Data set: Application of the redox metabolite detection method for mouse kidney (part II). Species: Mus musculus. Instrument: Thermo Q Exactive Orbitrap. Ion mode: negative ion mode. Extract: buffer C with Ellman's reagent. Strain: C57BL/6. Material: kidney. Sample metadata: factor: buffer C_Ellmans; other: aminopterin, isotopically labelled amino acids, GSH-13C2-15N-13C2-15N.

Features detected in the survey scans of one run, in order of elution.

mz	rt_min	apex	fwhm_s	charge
146.018	9.60	1.0e5	21	-
135.945	9.60	9.6e4	25	-
350.073	9.62	2.5e5	10	1
323.062	9.63	2.2e5	13	-
197.021	9.63	1.6e5	21	-
322.078	9.63	1.5e5	11	-
258.038	9.63	1.4e5	9	-
184.002	9.63	1.3e5	18	-
188.963	9.63	1.2e5	10	-
327.047	9.63	9.4e4	13	-
353.028	9.63	8.7e4	11	-
254.015	9.63	7.9e4	11	-
319.048	9.63	7.8e4	9	-
321.131	9.65	8.4e5	15	-
146.040	9.65	7.7e5	10	-
78.959	9.65	6.5e5	10	-
147.043	9.65	4.7e5	13	-
131.035	9.65	3.8e5	18	-
280.020	9.65	3.5e5	7	1
320.062	9.65	3.3e5	21	-
202.003	9.65	3.0e5	18	-
146.038	9.65	2.8e5	13	-
285.002	9.65	1.9e5	7	-
303.012	9.65	1.8e5	10	-
130.051	9.65	1.8e5	13	-
294.994	9.65	1.8e5	4	1
405.066	9.65	1.8e5	8	-
330.131	9.65	1.5e5	11	-
348.024	9.65	1.4e5	9	-
250.020	9.65	1.1e5	4	-
226.039	9.65	1.0e5	9	-
568.111	9.65	9.6e4	12	-
239.060	9.65	9.0e4	4	-
142.999	9.65	9.0e4	22	-
344.075	9.65	8.8e4	18	-
276.072	9.65	8.5e4	16	-
187.025	9.65	7.4e4	9	-
119.035	9.68	4.0e5	61	-
218.031	9.68	2.3e5	59	-
264.109	9.68	1.8e5	13	-
